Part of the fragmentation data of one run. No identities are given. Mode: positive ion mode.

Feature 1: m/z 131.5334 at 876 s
M/Z, height [%]
73.029, 61
74.097, 4
78.999, 2
88.004, 100
89.002, 4
97.009, 60
98.007, 2
103.956, 2
111.020, 2
115.964, 25
116.972, 7
117.959, 2
121.966, 31

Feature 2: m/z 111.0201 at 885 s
M/Z, height [%]
70.066, 7
88.004, 100
97.009, 51

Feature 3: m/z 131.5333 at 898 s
M/Z, height [%]
73.029, 78
74.097, 4
84.925, 1
88.004, 100
89.002, 4
90.976, 2
91.054, 2
97.010, 52
103.955, 2
106.015, 4
111.020, 4
115.964, 26
116.972, 6
121.966, 25

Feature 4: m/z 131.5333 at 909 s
M/Z, height [%]
73.029, 70
74.097, 5
78.999, 4
88.004, 100
89.002, 6
90.977, 2
91.054, 2
97.010, 54
98.007, 2
106.015, 2
110.985, 1
111.020, 2
113.964, 2
115.964, 28
116.938, 1
116.972, 5
117.959, 3
121.966, 23

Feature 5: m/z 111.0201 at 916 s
M/Z, height [%]
80.060, 5
88.004, 100
97.010, 50
106.015, 7

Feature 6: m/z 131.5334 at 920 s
M/Z, height [%]
73.029, 68
74.097, 2
78.999, 2
88.004, 100
89.002, 5
90.976, 2
91.054, 2
97.009, 58
98.007, 3
100.014, 3
103.956, 3
111.020, 3
115.964, 23
116.972, 6
121.966, 28

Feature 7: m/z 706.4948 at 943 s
M/Z, height [%]
147.117, 5
173.042, 3
225.783, 2
251.046, 8
327.078, 90
383.141, 51
439.203, 68
468.897, 2
495.265, 100
496.266, 4
551.328, 59
552.336, 3
607.391, 71
607.489, 3
608.386, 3
663.454, 45
664.457, 3
685.150, 3

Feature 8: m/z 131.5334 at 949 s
M/Z, height [%]
73.029, 100
74.097, 4
78.999, 5
88.004, 95
89.002, 7
90.977, 3
91.054, 3
97.009, 49
100.014, 3
100.075, 2
103.956, 2
111.020, 2
115.964, 26
116.972, 8
117.959, 2
121.966, 32

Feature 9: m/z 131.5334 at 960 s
M/Z, height [%]
70.912, 1
73.029, 75
74.097, 2
78.999, 2
83.883, 1
88.004, 100
89.002, 4
91.054, 2
97.009, 50
98.007, 2
100.014, 1
103.955, 4
106.015, 4
111.020, 4
115.964, 22
116.972, 8
121.966, 42

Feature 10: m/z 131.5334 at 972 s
M/Z, height [%]
73.029, 76
74.097, 3
78.999, 3
86.097, 1
88.004, 100
89.002, 7
90.977, 2
91.005, 1
91.055, 2
97.010, 52
98.007, 3
103.956, 2
106.015, 2
111.020, 3
115.964, 23
116.972, 8
121.966, 28

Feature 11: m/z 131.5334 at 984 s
M/Z, height [%]
73.029, 100
74.097, 3
78.999, 4
80.939, 1
86.097, 2
88.004, 82
89.002, 3
90.977, 3
91.054, 2
94.004, 2
97.009, 48
100.013, 2
100.076, 2
103.955, 3
106.015, 3
115.964, 22
116.972, 5
121.966, 30
125.919, 1

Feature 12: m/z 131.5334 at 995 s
M/Z, height [%]
73.029, 100
74.097, 3
78.999, 2
84.945, 1
88.004, 95
89.002, 5
89.007, 1
90.977, 3
91.055, 1
97.009, 56
98.007, 2
100.014, 2
103.955, 2
106.015, 3
111.020, 5
115.964, 23
116.972, 6
121.966, 35

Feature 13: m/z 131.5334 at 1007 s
M/Z, height [%]
73.029, 100
74.097, 3
78.999, 3
88.004, 90
89.002, 3
90.977, 3
91.054, 1
97.010, 50
98.007, 2
100.014, 2
103.956, 2
106.015, 2
111.020, 3
115.964, 23
116.972, 5
121.966, 31

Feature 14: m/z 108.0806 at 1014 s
M/Z, height [%]
70.942, 1
71.930, 2
73.999, 1
76.002, 5
77.001, 5
85.007, 100
85.946, 1
86.006, 30
88.952, 1
94.012, 7
95.012, 2
97.015, 1
108.081, 71

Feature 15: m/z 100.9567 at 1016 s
M/Z, height [%]
70.013, 7
72.937, 8
76.933, 3
76.998, 2
77.941, 2
77.996, 2
79.018, 23
79.997, 2
84.044, 4
84.089, 2
86.004, 6
87.001, 9
88.023, 12
89.002, 100
90.001, 15
90.948, 7
94.944, 2
95.009, 2
95.951, 2
96.006, 2
98.007, 45
99.006, 8
100.957, 3

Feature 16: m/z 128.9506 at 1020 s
M/Z, height [%]
70.942, 3
71.929, 4
72.937, 2
76.002, 3
77.001, 15
79.022, 3
85.007, 54
86.006, 100
87.055, 1
87.945, 3
87.956, 2
88.952, 3
90.948, 2
94.012, 7
95.012, 8
95.031, 2
97.015, 3
97.986, 2
105.955, 7
106.963, 1
111.968, 35
113.964, 2
117.005, 1
118.943, 1
118.967, 6
122.019, 12
123.966, 9
128.951, 1

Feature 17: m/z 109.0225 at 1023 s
M/Z, height [%]
70.942, 3
71.940, 2
72.937, 4
74.998, 5
77.001, 14
77.999, 15
85.007, 1
85.946, 2
86.006, 86
87.004, 100
88.952, 5
89.951, 1
90.948, 5
95.012, 5
96.009, 6
98.013, 2
103.956, 2
106.963, 2

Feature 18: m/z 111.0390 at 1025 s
M/Z, height [%]
70.942, 4
72.937, 3
77.999, 5
78.999, 3
79.018, 2
87.004, 30
88.004, 100
88.952, 3
89.002, 5
90.948, 4
96.009, 2
97.009, 38
98.007, 2
98.961, 1
99.013, 3
100.011, 1
106.015, 1
108.958, 2

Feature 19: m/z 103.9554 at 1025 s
M/Z, height [%]
72.009, 4
78.997, 17
80.940, 2
81.014, 16
90.020, 7
91.999, 1
92.999, 1
97.008, 100
98.950, 1
99.003, 7
103.955, 3

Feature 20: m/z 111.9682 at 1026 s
M/Z, height [%]
70.942, 38
71.930, 6
71.941, 1
72.937, 1
79.997, 2
82.011, 1
88.004, 10
88.952, 30
89.002, 100
97.009, 5
98.007, 47
100.010, 3
106.963, 10
107.012, 2
111.968, 6

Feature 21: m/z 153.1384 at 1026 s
M/Z, height [%]
70.942, 35
71.930, 18
71.940, 5
72.937, 5
88.004, 3
88.952, 24
89.002, 17
90.001, 1
90.948, 4
97.009, 2
98.007, 10
100.015, 3
101.011, 3
106.963, 7
108.959, 1
109.959, 1
111.968, 43
112.018, 4
112.966, 4
117.959, 3
129.979, 31
130.017, 1
130.966, 11
130.977, 3
135.970, 2
140.975, 1
148.977, 25
153.138, 100

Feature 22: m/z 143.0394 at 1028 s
M/Z, height [%]
70.013, 19
72.937, 1
79.018, 100
84.960, 2
88.023, 35
97.008, 5
114.966, 1
116.972, 1
118.967, 3
120.024, 13
128.951, 2

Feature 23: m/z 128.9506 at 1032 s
M/Z, height [%]
70.942, 9
71.930, 6
72.937, 1
76.002, 2
77.001, 13
79.021, 5
85.007, 59
85.093, 1
86.006, 100
87.055, 2
87.945, 12
87.956, 2
88.952, 7
94.012, 7
95.011, 9
95.031, 1
97.008, 2
105.955, 27
106.963, 2
108.959, 1
111.968, 32
112.100, 2
113.963, 2
116.990, 1
118.967, 6
122.019, 19
123.966, 38

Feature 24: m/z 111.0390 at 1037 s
M/Z, height [%]
70.942, 5
72.937, 3
77.999, 5
78.999, 2
79.018, 3
87.004, 30
88.004, 100
88.952, 4
89.002, 6
90.948, 3
96.009, 2
97.009, 44
98.007, 2
99.013, 3
100.011, 2
106.015, 1
108.958, 2

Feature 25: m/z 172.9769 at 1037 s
M/Z, height [%]
71.930, 6
72.937, 5
89.940, 9
90.903, 5
90.940, 3
90.948, 5
97.008, 6
99.003, 23
104.008, 4
105.935, 5
107.950, 15
108.951, 7
113.964, 3
122.019, 100
123.945, 7
125.961, 22
126.961, 9
128.143, 3
128.950, 12
130.966, 13
131.968, 12
132.003, 21
145.035, 3
146.961, 13
148.977, 27
149.940, 9
149.979, 29
150.014, 100

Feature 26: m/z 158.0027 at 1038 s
M/Z, height [%]
71.930, 5
72.937, 17
73.945, 3
75.936, 3
76.933, 2
78.997, 9
88.968, 10
89.940, 3
90.948, 18
97.008, 63
102.092, 5
105.935, 3
106.992, 34
107.950, 9
108.958, 9
113.964, 5
115.964, 3
117.959, 3
123.945, 4
125.002, 100
125.961, 18
128.951, 46
131.974, 3
134.972, 5
135.945, 23
146.961, 49
148.019, 4
153.956, 22

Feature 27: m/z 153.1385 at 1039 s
M/Z, height [%]
70.942, 27
71.930, 20
71.940, 4
72.937, 5
88.004, 2
88.952, 17
89.002, 17
89.940, 1
90.947, 4
97.009, 1
98.007, 9
100.014, 3
101.011, 2
106.963, 5
108.958, 1
109.958, 1
111.968, 35
112.018, 3
112.966, 3
117.959, 3
129.979, 24
130.017, 2
130.967, 11
130.977, 2
135.970, 2
140.975, 1
148.977, 24
153.138, 100

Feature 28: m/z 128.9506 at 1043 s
M/Z, height [%]
70.942, 9
71.930, 3
76.001, 2
77.001, 9
79.018, 2
79.022, 4
85.007, 44
86.006, 100
87.092, 2
87.945, 12
87.956, 2
88.952, 4
94.012, 5
95.012, 7
95.031, 2
97.007, 2
97.016, 2
105.955, 28
106.963, 3
111.968, 30
113.963, 3
118.967, 2
122.019, 21
123.966, 34

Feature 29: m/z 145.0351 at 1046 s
M/Z, height [%]
78.997, 2
80.939, 1
81.014, 1
97.008, 14
99.003, 1
103.955, 6
104.009, 2
121.966, 100
122.019, 85
145.035, 3

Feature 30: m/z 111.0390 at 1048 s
M/Z, height [%]
70.942, 4
72.937, 2
77.999, 4
78.999, 3
79.018, 3
87.004, 27
88.004, 100
88.952, 3
89.002, 4
90.948, 3
96.009, 2
97.009, 44
98.007, 3
99.014, 3
100.011, 2
102.956, 1
106.015, 2
106.963, 1
108.958, 2

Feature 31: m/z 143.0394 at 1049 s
M/Z, height [%]
70.013, 19
78.997, 2
79.018, 100
84.960, 3
88.023, 40
97.008, 15
97.028, 2
102.013, 2
116.972, 1
118.967, 2
120.023, 36
128.951, 1
137.971, 1
138.034, 1
143.040, 1

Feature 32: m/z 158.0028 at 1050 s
M/Z, height [%]
70.958, 2
71.930, 4
72.937, 14
74.938, 2
78.997, 10
88.968, 8
89.940, 2
90.948, 16
97.008, 62
102.091, 3
105.935, 2
106.992, 34
107.950, 8
108.958, 5
113.964, 2
115.964, 2
116.968, 2
117.960, 3
123.945, 3
125.002, 100
125.961, 13
128.951, 33
130.008, 2
134.972, 2
135.945, 16
146.961, 37
148.019, 4
153.956, 17

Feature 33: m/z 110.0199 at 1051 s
M/Z, height [%]
72.937, 4
77.999, 17
87.004, 100
90.948, 5
96.009, 6

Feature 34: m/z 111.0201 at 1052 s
M/Z, height [%]
70.942, 3
72.937, 3
77.013, 1
77.999, 4
78.999, 3
79.018, 4
87.004, 36
88.004, 100
88.953, 3
89.002, 1
90.948, 3
96.009, 2
97.009, 54
98.961, 1
99.013, 4
102.956, 1
106.015, 2
108.958, 2

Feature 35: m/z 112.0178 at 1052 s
M/Z, height [%]
70.040, 1
70.066, 1
70.942, 40
71.930, 43
72.937, 5
77.013, 3
79.997, 2
82.011, 3
84.082, 1
88.004, 9
88.952, 33
89.002, 100
89.940, 2
90.001, 1
90.948, 5
97.010, 7
98.007, 44
100.011, 4
101.011, 2
101.890, 1
106.963, 12
107.001, 1
107.012, 1
107.950, 2

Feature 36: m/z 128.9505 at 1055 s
M/Z, height [%]
70.942, 13
71.929, 4
77.001, 12
79.018, 4
85.007, 73
86.006, 100
87.944, 14
87.956, 4
88.952, 15
91.125, 3
94.012, 6
95.012, 8
97.008, 3
97.015, 5
104.008, 3
105.955, 39
106.963, 4
111.968, 32
118.968, 3
122.019, 28
123.966, 57

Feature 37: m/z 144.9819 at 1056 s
M/Z, height [%]
78.997, 2
80.939, 1
81.014, 2
97.008, 15
99.003, 1
103.955, 7
104.008, 2
121.966, 100
122.019, 100
140.029, 1
144.982, 5

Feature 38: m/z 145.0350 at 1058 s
M/Z, height [%]
78.997, 2
81.014, 2
97.008, 17
99.003, 1
103.955, 6
104.009, 2
121.966, 96
122.019, 100
145.035, 4

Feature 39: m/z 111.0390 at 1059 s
M/Z, height [%]
70.942, 5
72.937, 3
77.013, 2
77.999, 4
78.999, 2
79.018, 4
87.004, 26
88.004, 100
88.952, 5
89.002, 5
90.948, 3
96.009, 2
97.009, 45
98.007, 3
98.962, 1
99.013, 2
100.011, 1
102.956, 2
106.015, 1
108.958, 2

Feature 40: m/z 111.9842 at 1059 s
M/Z, height [%]
70.040, 3
70.942, 31
71.930, 16
72.937, 2
77.013, 4
79.997, 2
82.011, 3
85.923, 1
88.004, 10
88.952, 26
89.002, 100
97.010, 3
98.007, 53
100.011, 5
106.963, 10
107.001, 1
107.012, 3

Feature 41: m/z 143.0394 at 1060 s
M/Z, height [%]
70.013, 19
78.997, 3
79.018, 100
84.960, 3
88.023, 44
97.008, 19
97.028, 2
102.013, 3
102.034, 1
116.972, 1
118.967, 2
120.024, 44
128.951, 2
137.971, 1
138.034, 2
143.039, 1

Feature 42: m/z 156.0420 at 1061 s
M/Z, height [%]
70.942, 3
72.937, 60
73.938, 22
74.097, 15
74.100, 2
74.938, 15
88.953, 2
90.948, 37
91.948, 13
92.948, 11
108.959, 11
109.959, 4
110.958, 2
113.964, 40
114.966, 28
115.964, 30
123.966, 3
126.955, 5
130.063, 14
131.974, 21
132.976, 30
133.950, 5
133.975, 22
144.966, 9
148.977, 2
150.969, 2
151.960, 5
156.042, 100

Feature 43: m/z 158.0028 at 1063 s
M/Z, height [%]
71.930, 3
72.937, 10
73.945, 1
74.938, 2
76.933, 1
78.997, 9
88.968, 5
89.940, 2
90.948, 11
97.008, 59
102.091, 3
105.935, 2
106.992, 31
107.951, 6
108.958, 4
113.964, 2
115.964, 2
117.959, 3
120.024, 2
123.945, 2
125.002, 100
125.961, 10
128.951, 30
130.008, 2
135.945, 15
146.961, 32
148.018, 5
153.956, 16

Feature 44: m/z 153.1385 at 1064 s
M/Z, height [%]
70.942, 14
71.930, 15
71.940, 3
72.937, 4
88.004, 2
88.952, 11
89.002, 12
89.951, 1
90.948, 3
97.009, 2
98.007, 7
100.014, 2
101.011, 1
106.963, 3
107.950, 1
111.020, 1
111.080, 1
111.968, 20
112.018, 1
112.967, 3
117.960, 1
129.979, 15
130.017, 1
130.966, 9
135.970, 2
140.976, 1
148.977, 22
153.139, 100

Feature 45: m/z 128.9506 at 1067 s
M/Z, height [%]
70.942, 14
71.930, 6
76.002, 5
77.001, 14
79.018, 7
85.007, 84
86.006, 100
87.945, 17
87.956, 8
88.952, 10
90.919, 4
94.012, 10
95.012, 7
97.008, 5
102.060, 4
105.955, 46
107.989, 6
111.968, 37
122.019, 44
123.966, 75

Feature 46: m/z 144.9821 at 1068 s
M/Z, height [%]
78.997, 3
81.014, 2
97.008, 15
99.003, 1
103.955, 6
104.009, 2
121.966, 93
122.019, 100
140.029, 1
144.982, 5

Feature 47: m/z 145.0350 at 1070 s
M/Z, height [%]
78.997, 3
81.014, 2
97.008, 15
99.003, 1
103.955, 5
104.008, 2
121.966, 80
122.019, 100
145.035, 4

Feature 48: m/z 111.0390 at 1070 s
M/Z, height [%]
70.942, 3
72.937, 2
73.938, 1
77.999, 2
78.999, 3
79.018, 3
87.004, 26
88.004, 100
88.952, 4
89.002, 5
90.948, 2
93.070, 1
96.009, 2
97.009, 50
98.007, 4
99.013, 3
100.011, 3
102.956, 1
106.015, 3
108.958, 2

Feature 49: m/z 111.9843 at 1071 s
M/Z, height [%]
70.040, 3
70.942, 32
71.930, 15
79.996, 1
82.011, 4
88.004, 11
88.952, 25
89.002, 100
97.010, 4
98.007, 50
100.011, 3
106.963, 9
107.012, 2

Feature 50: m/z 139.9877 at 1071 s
M/Z, height [%]
70.942, 1
74.097, 100
80.945, 1
88.952, 1
98.961, 3
98.984, 3
111.968, 2
114.089, 11
116.972, 70
129.979, 1
130.949, 1
139.989, 3

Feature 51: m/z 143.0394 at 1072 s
M/Z, height [%]
70.013, 19
78.997, 3
79.018, 100
84.960, 2
88.023, 40
97.008, 14
97.028, 1
102.013, 2
102.034, 1
118.967, 2
120.024, 39
128.950, 1
143.040, 1

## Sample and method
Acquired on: Q Exactive
Method: Q Exactive, Scherzo column
Run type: blank
Dataset: Fungal symbiont annotation validation
